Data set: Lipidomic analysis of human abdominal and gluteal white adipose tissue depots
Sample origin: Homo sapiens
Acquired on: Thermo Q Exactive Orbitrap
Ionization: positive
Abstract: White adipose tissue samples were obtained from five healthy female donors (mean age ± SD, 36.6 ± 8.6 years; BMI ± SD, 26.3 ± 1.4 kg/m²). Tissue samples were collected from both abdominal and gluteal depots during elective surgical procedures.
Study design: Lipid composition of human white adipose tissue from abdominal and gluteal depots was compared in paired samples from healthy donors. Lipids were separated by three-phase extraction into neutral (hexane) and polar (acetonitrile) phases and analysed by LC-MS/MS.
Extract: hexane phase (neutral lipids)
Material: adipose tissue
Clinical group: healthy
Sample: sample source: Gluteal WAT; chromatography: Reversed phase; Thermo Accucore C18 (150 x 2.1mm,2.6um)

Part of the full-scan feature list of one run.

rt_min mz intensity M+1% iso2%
0.77 388.2544 4.3e6 - -
0.77 432.2809 2.7e6 - -
0.77 476.3072 1.7e6 - -
0.81 257.1628 1.1e7 - -
0.81 300.2020 9.9e6 - -
0.81 283.1754 9.8e6 - -
0.81 344.2281 7.9e6 - -
0.81 327.2015 1.8e6 - -
0.81 261.1121 1.5e6 - -
0.85 318.1527 9.9e6 - -
0.85 267.1442 3.6e6 - -
0.85 328.1969 3.1e6 - -
0.85 314.2177 3.1e6 - -
0.85 358.2439 2.2e6 - -
0.85 251.1758 2.2e6 - -
0.85 284.1709 1.5e6 - -
0.90 251.1857 4.2e6 15 4
0.99 262.2381 1.5e6 - -
1.03 274.2744 5.5e7 - -
1.03 508.3854 4.5e6 27 6
1.03 552.4116 4.4e6 33 7
1.03 596.4378 3.8e6 39 8
1.03 464.3591 3.6e6 26 -
1.03 640.4639 3.2e6 35 9
1.03 272.2589 2.9e6 15 -
1.03 406.2806 2.8e6 21 3
1.03 290.2693 2.6e6 15 -
1.03 684.4903 2.2e6 45 -
1.03 420.3326 2.2e6 25 -
1.03 300.2901 1.6e6 19 -
1.39 320.2071 5.1e6 16 -
1.39 325.1624 1.6e6 - -
1.48 294.2067 6.9e7 19 2
1.48 322.2379 3.3e7 21 2
1.48 277.1803 8.0e6 18 -
1.48 315.1361 2.7e6 19 -
1.48 308.2224 2.4e6 21 -
1.48 299.1620 2.0e6 - -
1.57 267.1959 3.0e6 18 -
1.84 301.1414 5.9e6 18 -
1.84 279.1595 3.3e6 17 -
1.88 399.2513 5.4e6 20 -
2.28 546.4011 1.7e6 33 7
2.37 502.3747 3.5e6 28 5
2.41 458.3483 4.4e6 28 4
2.50 414.3220 3.9e6 25 4
2.55 370.2956 2.1e6 23 3
2.59 343.2036 4.7e6 20 -
3.35 714.4696 7.1e6 45 11
3.35 719.4248 3.1e6 45 -
3.35 735.3987 2.6e6 45 -
3.35 742.5007 1.6e6 49 -
3.39 674.4635 7.9e6 43 10
3.39 679.4186 2.4e6 44 10
3.39 695.3925 1.7e6 45 14
3.52 315.2533 2.7e6 - -
3.52 337.2352 1.5e6 - -
3.75 440.4105 2.2e6 29 5
3.84 404.3013 7.2e6 24 -
3.84 432.3326 3.0e6 28 -
3.88 409.2565 3.5e6 23 -
4.06 406.2805 2.0e6 - -
4.24 383.2045 4.3e6 21 3
5.12 637.4691 2.0e6 - -
5.17 468.4419 2.6e6 30 5
5.17 615.4560 2.3e6 65 -
5.21 448.3217 2.5e6 32 -
5.21 593.4430 2.4e6 25 -
5.30 571.4299 2.3e6 65 -
5.30 659.4823 1.6e6 - -
5.35 284.2951 2.7e6 19 -
5.35 549.4168 2.2e6 58 -
5.39 527.4038 1.7e6 62 -
5.48 950.6363 2.8e6 62 -
5.48 593.9447 1.5e6 11 -
5.48 955.5913 1.5e6 63 -
5.53 391.2848 3.1e7 26 -
5.53 413.2668 2.2e7 26 4
5.53 436.3428 1.3e7 29 4
5.53 429.2408 3.9e6 29 6
5.71 371.3160 4.7e7 23 3
5.71 393.2979 3.3e7 24 3
5.71 416.3739 1.6e7 26 -
5.71 388.3427 6.9e6 24 -
5.71 409.2720 3.5e6 22 -
5.71 259.1908 1.6e6 - -
5.71 402.3582 1.6e6 - -
5.75 550.3901 1.9e6 41 -
5.88 368.4256 4.6e6 28 4
5.97 962.6718 4.0e6 65 24
6.02 934.6411 2.3e7 62 21
6.02 955.5698 7.6e6 63 27
6.02 939.5960 7.3e6 65 21
6.06 476.3296 1.7e6 30 5
6.06 504.3609 1.5e6 31 -
6.10 702.2144 1.6e6 64 46
6.28 441.2983 2.5e6 28 4
6.32 419.3162 3.1e6 26 3
6.46 503.3293 1.3e7 33 6
6.46 548.3873 4.9e6 34 -
6.46 520.3559 3.9e6 35 -
6.46 525.3113 1.6e6 34 -
6.68 312.3265 1.7e6 21 -
6.81 433.3320 2.5e6 30 4
6.81 455.3140 2.0e6 30 4
6.85 488.3955 6.7e6 31 5
6.85 493.3508 4.0e6 28 5
6.85 516.4268 2.8e6 33 -
7.08 647.4234 1.9e6 46 -
7.30 447.3476 2.5e7 31 5
7.30 469.3296 2.3e7 31 6
7.30 492.4054 1.0e7 35 6
7.34 485.3035 5.3e6 30 6
7.52 469.3650 1.7e6 39 -
7.52 429.3734 1.6e6 37 -
7.61 461.3634 2.8e6 32 5
7.78 483.3453 3.1e6 30 6
8.05 516.4270 1.0e7 33 6
8.05 521.3822 6.1e6 31 6
8.05 544.4582 2.8e6 36 6
8.05 537.3562 1.9e6 30 7
8.14 429.3735 2.9e6 31 5
8.36 531.4089 1.9e6 33 7
8.36 553.3912 1.9e6 33 5
8.45 950.8036 2.1e6 63 21
8.45 955.7587 1.6e6 61 21
8.63 1194.8213 5.2e6 82 35
9.30 544.4583 8.9e6 34 7
9.30 549.4137 5.8e6 33 6
9.30 572.4894 2.2e6 36 6
9.30 565.3875 1.6e6 34 9
9.53 430.3808 5.9e6 30 4
9.53 452.3632 3.7e6 30 5
9.53 429.3735 2.3e6 - -
9.66 460.3344 1.6e6 - -
9.79 385.3471 3.2e6 33 -
10.37 490.4265 3.4e6 35 5
10.37 369.3522 1.6e6 30 -
10.59 685.4350 7.1e7 47 12
10.59 726.4615 4.8e6 49 14
10.59 572.4886 2.2e6 29 10
10.59 680.5412 1.9e6 52 -
10.59 736.5422 1.6e6 61 18
10.64 663.4543 4.8e8 46 11
10.64 680.4801 3.5e8 46 12
10.64 708.5112 5.4e7 50 13
10.64 723.5103 1.8e7 52 17
10.64 764.5735 4.3e6 54 14
10.64 607.3907 2.0e6 28 -
10.68 701.4091 1.1e7 47 14
10.68 610.1845 5.5e6 60 43
10.73 694.4953 6.8e6 45 11
10.82 608.5254 1.7e6 34 -
11.13 537.3958 1.8e7 34 4
11.13 532.4406 8.7e6 33 4
11.13 560.4716 3.0e6 34 5
11.13 515.4138 2.8e6 - -
11.13 553.3698 2.4e6 32 10
11.76 684.2037 9.3e6 66 49
11.76 537.5362 9.1e6 38 7
11.76 559.5180 6.0e6 36 7
11.76 582.5941 1.5e6 43 -
11.98 616.5002 1.7e6 20 -
12.02 679.4318 1.2e7 48 11
12.02 724.4895 5.3e6 49 13
12.02 717.3875 2.9e6 46 17
12.07 589.4813 3.7e6 40 8
12.07 584.5260 2.8e6 37 8
12.20 636.5571 9.7e6 44 -
12.20 641.5122 6.2e6 43 9
12.25 383.2045 3.5e6 - -
12.29 610.5417 8.5e6 41 -
12.29 615.4968 6.7e6 40 9
12.34 624.2372 8.8e6 60 40
12.96 548.5049 4.3e7 39 8
12.96 569.4339 1.3e7 39 8
12.96 576.5357 3.8e6 42 7
12.96 553.4599 3.6e6 37 7
12.96 475.4155 3.0e6 35 -
13.01 758.2226 6.7e6 71 56
13.37 565.5675 1.6e7 40 8
13.37 587.5493 7.3e6 38 8
13.37 610.6253 1.9e6 41 -
13.41 638.5725 1.3e7 43 10
13.41 643.5276 1.0e7 45 10
13.41 659.5016 1.6e6 44 -
13.45 662.5722 2.4e6 45 14
13.45 667.5276 1.7e6 44 13
13.50 617.5122 1.6e7 40 9
13.50 612.5571 1.2e7 42 9
13.50 633.4860 2.4e6 41 -
13.59 698.2559 1.5e7 70 52
13.63 591.4970 1.5e6 39 -
13.81 391.2846 5.4e6 27 -
13.81 680.5836 3.0e6 44 15
13.90 685.5388 1.5e6 47 -
13.99 654.5677 2.6e6 46 11
13.99 659.5232 1.6e6 42 -
14.08 766.6563 1.7e6 52 17
14.12 706.5988 1.8e6 50 -
